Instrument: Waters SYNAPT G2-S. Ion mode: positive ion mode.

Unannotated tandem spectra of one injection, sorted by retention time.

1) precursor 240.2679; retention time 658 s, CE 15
```
1. 89.1046 , 80
2. 108.0821 , 80
3. 119.0832 , 80
4. 145.0659 , 136
5. 153.0914 , 100
6. 164.9846 , 77
7. 169.0615 , 180
8. 169.1339 , 44
9. 190.9977 , 92
10. 197.0417 , 77
11. 205.1281 , 154
12. 214.1107 , 106
13. 226.1212 , 44
14. 237.8866 , 47
15. 240.2660 , 999
```

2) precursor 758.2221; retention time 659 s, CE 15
```
1. 73.0458 , 73
2. 147.0654 , 94
3. 207.0337 , 70
4. 221.0830 , 170
5. 225.0421 , 112
6. 281.0482 , 999
7. 282.0499 , 292
8. 283.0495 , 79
9. 324.9813 , 84
10. 326.9646 , 258
11. 341.0154 , 307
12. 341.0265 , 72
13. 342.0171 , 145
14. 343.0177 , 99
15. 355.0706 , 221
16. 356.0661 , 122
17. 357.0638 , 82
18. 415.0356 , 200
19. 416.0378 , 81
20. 429.0865 , 171
21. 503.1097 , 112
22. 758.2262 , 403
```

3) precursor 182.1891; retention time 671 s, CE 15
```
1. 99.9906 , 203
2. 108.0781 , 303
3. 136.0732 , 579
4. 138.0884 , 232
5. 142.0798 , 391
6. 164.0314 , 362
7. 178.9621 , 999
8. 182.1925 , 594
```

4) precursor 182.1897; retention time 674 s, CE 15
```
1. 83.0856 , 911
2. 96.0622 , 577
3. 106.0631 , 694
4. 128.0493 , 999
5. 152.0601 , 441
6. 168.0468 , 999
7. 182.1879 , 999
```

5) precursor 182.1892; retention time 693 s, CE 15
```
1. 79.9824 , 421
2. 93.0553 , 562
3. 95.0877 , 500
4. 122.0929 , 437
5. 139.0522 , 578
6. 140.0791 , 999
7. 152.0669 , 359
8. 168.0476 , 343
9. 168.0809 , 312
10. 182.1922 , 968
```

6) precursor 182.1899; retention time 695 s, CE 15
```
1. 64.9289 , 999
2. 83.0705 , 202
3. 110.0216 , 361
4. 125.1066 , 255
5. 165.0997 , 179
6. 166.1066 , 276
7. 182.1868 , 659
```

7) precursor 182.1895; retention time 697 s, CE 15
```
1. 93.0657 , 500
2. 98.9758 , 329
3. 104.0514 , 318
4. 105.1191 , 999
5. 107.0602 , 238
6. 113.0767 , 179
7. 114.0641 , 159
8. 127.0299 , 318
9. 163.1230 , 247
10. 165.0997 , 250
11. 173.1012 , 159
12. 182.1860 , 795
```

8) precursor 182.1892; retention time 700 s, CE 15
```
1. 93.0443 , 791
2. 98.0577 , 666
3. 100.1120 , 932
4. 141.0990 , 699
5. 164.0557 , 999
```

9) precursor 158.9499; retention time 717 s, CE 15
```
1. 96.5501 , 533
2. 96.5777 , 999
```

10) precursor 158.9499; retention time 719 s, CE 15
```
1. 115.0537 , 536
2. 120.9822 , 904
3. 143.2402 , 999
```

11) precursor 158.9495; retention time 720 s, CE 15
```
1. 103.0380 , 999
2. 118.0842 , 460
3. 144.0397 , 739
```

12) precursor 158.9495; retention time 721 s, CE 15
```
1. 146.0689 , 999
```

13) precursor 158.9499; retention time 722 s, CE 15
```
1. 54.3531 , 699
2. 69.9629 , 380
3. 70.0638 , 579
4. 84.0628 , 839
5. 91.4510 , 999
```

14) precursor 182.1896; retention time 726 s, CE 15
```
1. 106.0484 , 465
2. 106.0625 , 444
3. 119.0583 , 351
4. 124.0600 , 568
5. 165.0710 , 269
6. 165.1014 , 351
7. 182.1881 , 255
8. 182.1936 , 999
```

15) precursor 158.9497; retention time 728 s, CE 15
```
1. 144.2845 , 999
```

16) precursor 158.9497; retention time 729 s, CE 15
```
1. 56.7188 , 424
2. 102.0919 , 481
3. 115.0523 , 999
```

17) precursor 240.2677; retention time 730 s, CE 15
```
1. 95.0590 , 134
2. 96.0873 , 134
3. 105.0323 , 182
4. 132.0763 , 160
5. 136.9728 , 185
6. 138.9505 , 176
7. 140.9397 , 243
8. 148.0566 , 999
9. 158.9558 , 395
10. 161.1172 , 395
11. 164.9761 , 344
12. 183.1765 , 201
13. 184.0336 , 160
14. 184.0571 , 210
15. 207.0759 , 201
16. 209.1155 , 185
17. 213.1819 , 235
18. 215.9877 , 243
19. 225.0503 , 160
20. 226.0993 , 185
21. 227.2189 , 168
22. 240.2682 , 454
```

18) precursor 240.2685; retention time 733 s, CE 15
```
1. 71.0263 , 430
2. 131.0621 , 270
3. 138.0589 , 699
4. 163.1425 , 168
5. 164.9810 , 220
6. 165.8926 , 140
7. 184.0726 , 490
8. 184.0928 , 529
9. 196.0721 , 160
10. 213.2237 , 450
11. 220.9139 , 390
12. 223.0885 , 160
13. 234.8320 , 250
14. 240.2694 , 999
```

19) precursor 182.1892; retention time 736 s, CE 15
```
1. 83.0832 , 999
2. 124.1072 , 413
3. 134.8792 , 339
4. 154.1247 , 472
5. 168.0417 , 324
6. 182.1902 , 826
```

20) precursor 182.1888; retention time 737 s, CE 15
```
1. 64.1092 , 587
2. 111.0694 , 285
3. 112.6656 , 476
4. 113.5335 , 999
5. 132.2535 , 428
6. 182.1892 , 840
```

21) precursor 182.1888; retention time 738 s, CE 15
```
1. 93.0667 , 170
2. 106.0653 , 148
3. 108.0819 , 303
4. 120.0817 , 170
5. 124.0214 , 170
6. 124.9984 , 446
7. 167.1534 , 196
8. 182.1905 , 999
```

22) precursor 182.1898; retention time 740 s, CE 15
```
1. 106.9616 , 349
2. 107.7228 , 372
3. 135.0554 , 511
4. 136.2239 , 441
5. 182.1883 , 999
```

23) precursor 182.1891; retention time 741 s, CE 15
```
1. 83.0181 , 478
2. 98.0707 , 434
3. 98.9809 , 500
4. 105.0223 , 348
5. 109.0265 , 934
6. 128.0598 , 999
7. 167.0939 , 348
8. 182.1894 , 847
```

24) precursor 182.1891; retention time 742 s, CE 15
```
1. 83.0843 , 458
2. 105.0662 , 479
3. 106.0676 , 999
4. 110.0588 , 458
5. 113.0581 , 408
6. 123.0861 , 354
7. 137.0335 , 414
8. 158.0573 , 708
```

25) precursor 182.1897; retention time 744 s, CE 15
```
1. 83.0927 , 508
2. 95.0698 , 999
3. 100.3133 , 254
4. 166.0905 , 406
```

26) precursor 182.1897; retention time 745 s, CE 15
```
1. 93.0630 , 500
2. 106.0739 , 999
3. 116.9606 , 599
4. 121.0161 , 692
5. 124.0862 , 632
6. 146.9805 , 866
7. 154.1353 , 932
8. 165.1166 , 932
```

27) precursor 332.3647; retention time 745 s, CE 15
```
1. 58.0701 , 6
2. 62.9559 , 7
3. 65.0451 , 13
4. 74.1032 , 6
5. 91.0626 , 160
6. 92.0655 , 10
7. 112.0492 , 9
8. 122.0211 , 9
9. 145.8723 , 6
10. 166.8771 , 14
11. 191.0232 , 6
12. 207.9618 , 6
13. 218.2133 , 11
14. 240.2927 , 372
15. 241.2950 , 93
16. 245.1001 , 10
17. 263.9000 , 6
18. 302.0276 , 6
19. 328.0349 , 9
20. 332.3648 , 999
```

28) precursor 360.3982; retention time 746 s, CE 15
```
1. 65.0421 , 19
2. 91.0625 , 123
3. 94.0728 , 21
4. 160.0564 , 15
5. 176.1647 , 20
6. 211.1088 , 28
7. 213.9714 , 15
8. 237.1452 , 43
9. 267.1069 , 15
10. 268.3259 , 460
11. 268.9298 , 17
12. 269.3286 , 102
13. 269.3344 , 86
14. 278.0306 , 44
15. 283.7502 , 13
16. 290.1324 , 12
17. 315.0847 , 17
18. 321.6834 , 13
19. 325.2114 , 25
20. 344.1617 , 25
21. 355.8000 , 13
22. 360.3983 , 999
```

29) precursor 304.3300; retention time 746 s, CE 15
```
1. 84.0881 , 27
2. 91.0629 , 191
3. 92.0658 , 84
4. 119.0909 , 75
5. 119.0979 , 33
6. 129.0809 , 25
7. 161.9161 , 29
8. 169.1194 , 43
9. 186.1218 , 23
10. 188.9283 , 31
11. 189.1638 , 30
12. 212.2581 , 692
13. 213.0675 , 37
14. 213.2623 , 88
15. 213.2716 , 33
16. 228.2078 , 23
17. 260.2621 , 31
18. 268.9765 , 22
19. 275.1249 , 25
20. 279.2312 , 34
21. 288.9016 , 33
22. 304.3295 , 999
```

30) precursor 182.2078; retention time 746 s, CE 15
```
1. 83.0937 , 239
2. 107.0598 , 292
3. 125.0105 , 999
4. 126.0593 , 416
5. 141.1150 , 239
6. 163.0838 , 403
7. 164.0654 , 313
8. 165.1165 , 835
9. 182.2063 , 328
```
